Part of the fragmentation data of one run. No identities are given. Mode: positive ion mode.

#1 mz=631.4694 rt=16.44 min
**large (above 20% of base peak)** 465.3366 487.3635
**medium (5-20%)** 349.1309 494.7330 562.8116
**small (below 5%)** 327.2341

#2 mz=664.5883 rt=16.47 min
**large (above 20% of base peak)** 608.3432
**medium (5-20%)** 552.3809 595.6273 606.8955 607.5327
**small (below 5%)** 596.9671

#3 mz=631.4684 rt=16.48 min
**large (above 20% of base peak)** 465.3874 487.3126
**medium (5-20%)** 349.1837 562.8243
**small (below 5%)** 327.1972

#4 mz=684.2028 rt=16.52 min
**large (above 20% of base peak)** 340.9565 428.9670
**medium (5-20%)** 221.0331 355.1138
**small (below 5%)** 266.9356 428.3393

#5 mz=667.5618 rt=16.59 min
**large (above 20% of base peak)** 311.3233 312.3748 530.8388 598.7786
**medium (5-20%)** 329.3166 434.7684 493.3177 554.5822 608.6548 612.9527

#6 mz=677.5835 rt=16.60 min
**large (above 20% of base peak)** 229.2633 288.2742 355.3672 356.3561 516.3577 540.3135 540.8627 541.7448 609.7340 660.4344

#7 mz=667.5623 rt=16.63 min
**large (above 20% of base peak)** 311.3590 312.3281 530.8577 531.9489 598.8348
**medium (5-20%)** 329.3996 383.8647 539.4157 555.4935 599.8219

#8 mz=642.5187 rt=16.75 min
**large (above 20% of base peak)** 303.2951 340.2750 359.2594 360.2645 362.3744
**medium (5-20%)** 337.3020 338.1931 339.3098 361.2564 505.8260

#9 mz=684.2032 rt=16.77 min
**large (above 20% of base peak)** 340.9387 354.9761 428.9528
**medium (5-20%)** 266.9521
**small (below 5%)** 221.0664

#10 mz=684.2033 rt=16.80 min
**large (above 20% of base peak)** 340.9453 428.9475
**medium (5-20%)** 355.0052
**small (below 5%)** 221.1606 266.9220 281.0037 445.0156

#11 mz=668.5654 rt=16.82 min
**large (above 20% of base peak)** 283.2701 311.3135 312.3482 313.3040 599.7585
**medium (5-20%)** 329.3218 532.1404 541.8707 600.7803 651.2347

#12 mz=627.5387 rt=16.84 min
**large (above 20% of base peak)** 465.3224 466.3412
**medium (5-20%)** 327.1523 328.2288 610.3439

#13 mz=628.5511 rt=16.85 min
**large (above 20% of base peak)** 466.3533 467.3360 611.3654
**medium (5-20%)** 327.2714 328.1822 329.3005 465.3326 559.9133
**small (below 5%)** 560.6364

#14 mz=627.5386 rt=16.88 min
**large (above 20% of base peak)** 465.3366 466.3157
**medium (5-20%)** 327.1652 328.1534 610.3861

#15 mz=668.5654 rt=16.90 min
**large (above 20% of base peak)** 283.3386 311.2697 312.1511 600.6623
**medium (5-20%)** 361.3158 384.3129 531.9036 532.7371 599.6710 608.8631

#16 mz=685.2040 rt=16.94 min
**large (above 20% of base peak)** 340.9528 341.9899 428.9541 429.9302
**medium (5-20%)** 267.0054 354.9947 356.0939
**small (below 5%)** 221.0617 268.0763 281.0318

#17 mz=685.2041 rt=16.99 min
**large (above 20% of base peak)** 340.9400 341.9587 428.9991 429.9334
**medium (5-20%)** 354.9972 355.9840
**small (below 5%)** 221.1261 267.0039 281.9701

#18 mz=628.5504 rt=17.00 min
**large (above 20% of base peak)** 466.3839 467.3305
**medium (5-20%)** 327.1913 328.3051 329.2666 465.2740 611.4512
**small (below 5%)** 610.7363

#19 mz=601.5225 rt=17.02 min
**large (above 20% of base peak)** 328.2248 439.3329 440.2816
**medium (5-20%)** 327.2440
**small (below 5%)** 319.2867

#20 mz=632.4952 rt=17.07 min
**large (above 20% of base peak)** 466.3053 487.2295 488.3246
**medium (5-20%)** 349.1400 350.2328 465.3246
**small (below 5%)** 327.2970 328.1596

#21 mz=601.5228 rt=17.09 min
**large (above 20% of base peak)** 327.1554 328.1816 439.3521 440.3090
**small (below 5%)** 339.1509 532.8323

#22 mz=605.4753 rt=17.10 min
**large (above 20% of base peak)** 349.2738 439.2855 461.3259
**medium (5-20%)** 327.2202 460.8095 536.7759

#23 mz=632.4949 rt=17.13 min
**large (above 20% of base peak)** 466.2969 487.3339 488.3964
**medium (5-20%)** 349.1787 350.2593 465.2867
**small (below 5%)** 328.1563

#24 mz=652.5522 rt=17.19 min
**large (above 20% of base peak)** 355.2159 463.2740 491.3351
**medium (5-20%)** 263.2232 635.3205
**small (below 5%)** 584.7078

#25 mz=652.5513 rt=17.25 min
**large (above 20% of base peak)** 355.1996 463.2809 491.3324
**medium (5-20%)** 263.3011 635.4607

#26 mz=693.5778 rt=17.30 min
**large (above 20% of base peak)** 556.7800 624.8498 625.6752 646.7206
**medium (5-20%)** 298.9570 312.2780 385.4086 437.4147 648.1374 649.2209

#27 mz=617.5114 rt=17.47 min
**large (above 20% of base peak)** 361.2449 480.6534 548.7724
**medium (5-20%)** 313.1293 335.2951 339.1561 549.8257 562.9913
**small (below 5%)** 599.5112

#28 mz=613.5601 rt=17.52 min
**large (above 20% of base peak)** 355.1526 355.9662 357.0081 358.0939 544.8121
**medium (5-20%)** 222.1257 282.2419 373.0284 545.8102 596.3152

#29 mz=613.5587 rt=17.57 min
**large (above 20% of base peak)** 355.0052 356.0895 357.0737 358.0793 544.8449
**medium (5-20%)** 282.1337 314.3494 339.2548 476.7891 596.4354

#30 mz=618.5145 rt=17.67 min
**large (above 20% of base peak)** 335.0523 361.2668 362.3419 482.8710 550.8321 572.9584
**medium (5-20%)** 280.2317 425.2215 533.9118 549.4973

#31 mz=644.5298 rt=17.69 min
**large (above 20% of base peak)** 339.2936 340.3226 359.2464 361.2911 362.1879 575.8580 576.5626 627.4418
**medium (5-20%)** 490.4749 507.9816

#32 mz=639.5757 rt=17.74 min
**large (above 20% of base peak)** 340.2242 502.5724 503.2424 570.9124 604.4498 622.3664
**medium (5-20%)** 311.3545 488.7710 571.8269 621.5570

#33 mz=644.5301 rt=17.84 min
**large (above 20% of base peak)** 339.3455 340.2980 361.1983 362.2946 575.7592
**medium (5-20%)** 359.4068 360.1374 364.3273 493.6791 576.8390

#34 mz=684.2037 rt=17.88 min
**large (above 20% of base peak)** 340.9232 354.9850 428.9098

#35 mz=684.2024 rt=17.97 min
**large (above 20% of base peak)** 341.0553 428.9424
**medium (5-20%)** 354.9427
**small (below 5%)** 221.1461 358.7104

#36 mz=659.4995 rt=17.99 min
**large (above 20% of base peak)** 377.3901 465.4658 487.3344 493.4286 515.4605 590.6430 642.3829
**medium (5-20%)** 459.4631 522.9888 591.4478

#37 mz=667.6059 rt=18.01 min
**large (above 20% of base peak)** 327.1555 383.2586 598.6673 599.8820
**medium (5-20%)** 263.2675 394.7722 531.0110 599.2331 611.4943 614.4091

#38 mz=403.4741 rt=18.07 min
**large (above 20% of base peak)** 267.0102 334.8620
**medium (5-20%)** 236.2784 276.9089 284.1648 287.0179 305.0865 335.8698 382.9064 385.3182

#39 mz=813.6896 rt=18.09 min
**large (above 20% of base peak)** 184.1228
**medium (5-20%)** 676.7198 755.8695 767.4514 795.5560
**small (below 5%)** 461.2727 757.6788 779.0909

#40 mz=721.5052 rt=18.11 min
**large (above 20% of base peak)** 584.3133 585.0961 585.8365 594.8507 652.3443 652.9421 676.9612
**medium (5-20%)** 516.8623 570.9529 617.8706

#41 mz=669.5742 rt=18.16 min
**large (above 20% of base peak)** 303.2278 311.2897 359.1656 385.1980 389.2800 532.8840 586.5441 600.9344 601.7525 636.5546

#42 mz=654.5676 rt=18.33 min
**large (above 20% of base peak)** 355.2304 465.2721 493.3221
**medium (5-20%)** 437.3492 637.4913
**small (below 5%)** 383.3294 585.8657 586.8596

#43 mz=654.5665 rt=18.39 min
**large (above 20% of base peak)** 355.2120 465.2851 493.3105
**medium (5-20%)** 637.5115
**small (below 5%)** 327.3315 437.3644 586.8330

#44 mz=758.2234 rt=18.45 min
**large (above 20% of base peak)** 281.0048 340.9085 428.9270 502.9586
**medium (5-20%)** 248.9906 265.1017 355.0835 415.0114 740.6526
**small (below 5%)** 221.1198

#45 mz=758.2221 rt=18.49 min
**large (above 20% of base peak)** 281.0873 428.9263 502.8374
**medium (5-20%)** 249.0326 341.0428 355.0124 414.8979 740.6696
**small (below 5%)** 265.0529

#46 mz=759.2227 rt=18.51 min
**large (above 20% of base peak)** 281.0042 281.9654 429.0335 429.9647 502.8474 503.8530
**medium (5-20%)** 341.0084 342.0724 355.0133 741.6040

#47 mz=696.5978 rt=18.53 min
**large (above 20% of base peak)** 311.3043 560.7051 627.8383 679.3516
**medium (5-20%)** 372.2727 413.9557 423.4134 429.1471 545.9695 632.6830

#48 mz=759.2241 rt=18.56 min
**large (above 20% of base peak)** 281.0087 282.1298 429.9608 502.8913 503.9109 741.4506
**medium (5-20%)** 340.9885 355.1161 428.9096 597.5528

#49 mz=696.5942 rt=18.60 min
**large (above 20% of base peak)** 311.2347 560.1355 560.8954 679.0067
**medium (5-20%)** 281.1309 309.3199 532.9479 570.6836 628.0020 651.6713

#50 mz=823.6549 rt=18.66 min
**large (above 20% of base peak)** 686.6782 764.7072
**medium (5-20%)** 577.8148 673.0514 718.0911 740.7792 754.5428 756.1354 814.8529
**small (below 5%)** 692.9091

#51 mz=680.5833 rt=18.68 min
**large (above 20% of base peak)** 383.3046 463.4102 519.3474
**medium (5-20%)** 263.1705 491.3748 611.6277 663.4514
**small (below 5%)** 201.2375 245.2240 543.7515

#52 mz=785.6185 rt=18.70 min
**large (above 20% of base peak)** 438.3115 439.5013 648.8255 716.9072 768.5311
**medium (5-20%)** 268.3237 464.1320 503.6017 529.3591 738.6790

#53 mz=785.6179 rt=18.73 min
**large (above 20% of base peak)** 648.8654 716.7006 725.9942
**medium (5-20%)** 198.2288 438.2245 529.6759 649.8627 764.6902 767.7268 768.6777

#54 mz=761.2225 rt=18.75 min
**large (above 20% of base peak)** 280.9986 282.0010 282.9682 283.9477 429.9437 430.9355 431.9326 504.8800 505.9544 743.6631

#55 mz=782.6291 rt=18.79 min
**large (above 20% of base peak)** 311.3341 437.3530 461.3176 463.2655 621.4991 765.5324
**medium (5-20%)** 285.1977 293.2786 511.3371 747.4267

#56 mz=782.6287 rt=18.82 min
**large (above 20% of base peak)** 437.2481 461.3009 463.2806 621.5015 765.4760
**medium (5-20%)** 201.2501 269.2251 293.3101 311.2358 511.5126

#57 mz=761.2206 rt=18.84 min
**large (above 20% of base peak)** 280.9928 282.1056 283.0339 284.0693 342.8907 429.0612 431.0374 503.9687 504.8858 743.6206

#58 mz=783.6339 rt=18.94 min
**large (above 20% of base peak)** 437.2670 438.3067 463.4441 622.3995 646.7075 766.5937
**medium (5-20%)** 311.1845 312.3081 464.4775 715.7838

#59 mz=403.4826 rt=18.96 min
**large (above 20% of base peak)** 267.0078 284.3057 334.8270
**medium (5-20%)** 189.9556 236.0854 265.9658 276.8119 329.0129 344.6543 385.2513

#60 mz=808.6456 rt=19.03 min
**large (above 20% of base peak)** 463.2814 791.5503
**medium (5-20%)** 293.3184 311.2145 487.4470 511.4313 647.3749 773.6522
**small (below 5%)** 577.6154 740.6559

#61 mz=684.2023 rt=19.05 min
**large (above 20% of base peak)** 340.9551 355.1031 428.9850
**small (below 5%)** 221.1545 266.9545

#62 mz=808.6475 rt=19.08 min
**large (above 20% of base peak)** 463.4109 791.6101
**medium (5-20%)** 293.2686 311.1820 487.3867 511.3112 647.4916
**small (below 5%)** 337.2582 465.3789 773.7597

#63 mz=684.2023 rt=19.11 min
**large (above 20% of base peak)** 340.9514 428.9413
**medium (5-20%)** 267.0312 354.9459
**small (below 5%)** 221.1413 444.9811

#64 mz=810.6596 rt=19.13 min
**large (above 20% of base peak)** 463.3719 464.3350 465.3008 673.6890 741.5985 742.5950 793.5213
**medium (5-20%)** 530.5524 553.3853 674.6476

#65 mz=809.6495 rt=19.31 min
**large (above 20% of base peak)** 463.3125 464.2808 648.5079 792.5931
**medium (5-20%)** 201.1694 293.3294 311.2333 512.3043 529.4086 672.7475

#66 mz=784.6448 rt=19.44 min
**large (above 20% of base peak)** 439.3929 463.3080 623.4445 767.5219
**medium (5-20%)** 269.1761 287.1767 487.4037 511.3814 549.5010 749.5470

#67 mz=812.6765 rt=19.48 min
**large (above 20% of base peak)** 272.2221 465.4470 675.9763 744.7479 795.4576
**medium (5-20%)** 604.2330 650.3192 681.7745 771.0388 775.7706

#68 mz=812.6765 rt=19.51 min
**large (above 20% of base peak)** 650.4872 651.7277 795.6156
**medium (5-20%)** 294.1443 463.4038 493.6914 515.2288 657.3240 675.7765 766.5927

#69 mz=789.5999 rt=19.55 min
**large (above 20% of base peak)** 485.2777 509.2584 533.2839 645.3635
**medium (5-20%)** 351.2866 439.3799 461.2989 463.4497 623.4836 720.6392

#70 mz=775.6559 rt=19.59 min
**large (above 20% of base peak)** 447.4872 533.1763 638.7102 639.2200
**medium (5-20%)** 351.3211 519.4066 581.7726 625.9572 707.6832 756.5095

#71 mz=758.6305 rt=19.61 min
**large (above 20% of base peak)** 281.0041 287.1779 429.0302 437.2678 439.4100 487.4404 503.0262 597.3529 741.3729
**medium (5-20%)** 269.2887

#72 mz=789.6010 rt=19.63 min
**large (above 20% of base peak)** 485.2901 509.2791 533.2806 645.3917
**medium (5-20%)** 327.2523 351.1617 439.3822 461.2674 463.3432 623.4668

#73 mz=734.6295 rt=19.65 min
**large (above 20% of base peak)** 437.2935 463.2756 573.3966 717.4473
**medium (5-20%)** 439.4344 461.3446 699.5490
**small (below 5%)** 465.3341

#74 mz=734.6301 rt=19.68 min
**large (above 20% of base peak)** 437.2972 463.2823 573.4134 717.3942
**medium (5-20%)** 439.2323 461.3103 465.4028 699.4520
**small (below 5%)** 572.7951 717.9495

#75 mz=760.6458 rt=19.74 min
**large (above 20% of base peak)** 463.2850 599.3873 743.4831
**medium (5-20%)** 465.4196 725.4103
**small (below 5%)** 281.0462 439.3100 461.2603

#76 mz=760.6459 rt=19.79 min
**large (above 20% of base peak)** 463.2982 599.3848 743.4987
**medium (5-20%)** 465.3215 725.5102
**small (below 5%)** 439.2808 461.3351

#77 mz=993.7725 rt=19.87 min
**large (above 20% of base peak)** 648.4202 674.4398 976.7625
**medium (5-20%)** 267.2159 285.1099 364.3918 390.3157 976.2156
**small (below 5%)** 239.2128 676.5827

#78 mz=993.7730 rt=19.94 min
**large (above 20% of base peak)** 648.4745 674.3658 976.6672
**medium (5-20%)** 267.2378 364.3569 390.3502
**small (below 5%)** 265.2728 285.1680 674.9350 958.7026

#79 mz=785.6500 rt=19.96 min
**large (above 20% of base peak)** 439.2992 440.3028
**medium (5-20%)** 293.1734 311.1636 511.2983 623.3851 624.3887 767.4459 768.4684
**small (below 5%)** 463.2852

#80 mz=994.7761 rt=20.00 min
**large (above 20% of base peak)** 649.4030 674.3894 675.3943 977.6495
**medium (5-20%)** 267.2192 364.2945 365.2946 390.2692 391.2713 648.3038

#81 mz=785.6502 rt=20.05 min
**large (above 20% of base peak)** 311.1746 439.3245
**medium (5-20%)** 293.1713 440.3221 511.2808 623.4191 767.4679 768.4317
**small (below 5%)** 227.1359 313.3149

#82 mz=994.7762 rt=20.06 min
**large (above 20% of base peak)** 648.3479 649.3932 674.5052 675.4319 977.6188
**medium (5-20%)** 267.2864 364.2898 365.3360 390.3525 391.2921

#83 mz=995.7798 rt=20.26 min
**large (above 20% of base peak)** 649.3863 650.4667 674.4520 675.4827 676.4546 978.5518
**medium (5-20%)** 365.3807 390.3484 391.3196 648.3405

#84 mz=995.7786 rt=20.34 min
**large (above 20% of base peak)** 364.2440 391.3326 649.4296 650.4513 674.4719 675.4382 676.4539 978.6061
**medium (5-20%)** 365.1660 390.3040

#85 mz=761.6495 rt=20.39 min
**large (above 20% of base peak)** 287.1668 439.3049 440.3229 599.4028 743.4120 744.4302
**medium (5-20%)** 269.2027 288.1433 487.3219 600.4028

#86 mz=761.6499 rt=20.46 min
**large (above 20% of base peak)** 287.2062 439.2849 440.3033 743.3644 744.3659
**medium (5-20%)** 269.2003 288.1859 487.2660 599.4041 600.4078

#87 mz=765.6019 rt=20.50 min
**large (above 20% of base peak)** 461.2795 509.3018 621.4110
**medium (5-20%)** 313.2440 327.1765 439.2808 599.3813
**small (below 5%)** 201.2445 487.2748

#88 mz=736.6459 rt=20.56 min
**large (above 20% of base peak)** 439.3474 463.2795 575.4334
**medium (5-20%)** 263.1394 437.2825 465.3073 719.3690

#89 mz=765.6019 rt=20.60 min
**large (above 20% of base peak)** 461.2733 509.2509 621.3793
**medium (5-20%)** 313.3183 327.2617 439.3046 599.5154 603.4461
**small (below 5%)** 487.3344

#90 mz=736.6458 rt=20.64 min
**large (above 20% of base peak)** 439.3169 463.3192 575.4429
**medium (5-20%)** 263.2006 437.2809 465.2765 719.3064

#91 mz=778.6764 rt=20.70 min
**large (above 20% of base peak)** 327.3741 437.2653 506.7710 641.7477 671.8218 709.8540 760.3614
**medium (5-20%)** 354.2288 701.6887 749.6862

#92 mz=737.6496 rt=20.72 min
**large (above 20% of base peak)** 439.3183 440.3141 463.2682 464.3116 575.4464 576.4440
**medium (5-20%)** 263.1859 465.3416 466.3036 720.3887

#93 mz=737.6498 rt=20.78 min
**large (above 20% of base peak)** 439.2951 440.3099 463.2847 464.3089 575.4002 576.4111
**medium (5-20%)** 263.1721 465.3654 466.3215 720.4072

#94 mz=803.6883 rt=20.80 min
**large (above 20% of base peak)** 351.2015 463.4521 659.5745 666.7554 734.5172 735.6850 742.8652 769.1647
**medium (5-20%)** 500.7713 547.4098

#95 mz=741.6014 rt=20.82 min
**large (above 20% of base peak)** 461.2709 485.2664 575.3981 597.4113
**medium (5-20%)** 439.2721 463.2975 487.3418
**small (below 5%)** 459.4208

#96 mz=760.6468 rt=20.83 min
**large (above 20% of base peak)** 287.1680 439.2871 743.3710
**medium (5-20%)** 203.1048 269.1614 487.2518 599.4080
**small (below 5%)** 313.2613

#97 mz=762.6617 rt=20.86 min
**large (above 20% of base peak)** 463.3081 465.3044 601.4364 745.4977
**medium (5-20%)** 439.3332 489.3826 727.5109
**small (below 5%)** 440.3370

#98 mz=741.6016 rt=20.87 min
**large (above 20% of base peak)** 461.2975 485.2744 575.4139 597.3717
**medium (5-20%)** 439.2801 463.2726 487.4149
**small (below 5%)** 459.2462

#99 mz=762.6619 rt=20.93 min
**large (above 20% of base peak)** 463.2931 465.3194 601.4361 745.4760
**medium (5-20%)** 489.3360 727.5567
**small (below 5%)** 439.2878

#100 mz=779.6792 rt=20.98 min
**large (above 20% of base peak)** 475.4988 509.3433 621.2760 635.4984 710.7920
**medium (5-20%)** 495.4028 512.4964 523.4623 642.6788 717.7707

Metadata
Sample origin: Mus musculus
Mass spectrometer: LTQ-FT Thermo Scientific
Method: TG positive mode LC-MS, LTQ ion trap
Treatment: fed normal chow diet
Material: hepatocyte lipid droplets
Genotype: wild type
Dataset: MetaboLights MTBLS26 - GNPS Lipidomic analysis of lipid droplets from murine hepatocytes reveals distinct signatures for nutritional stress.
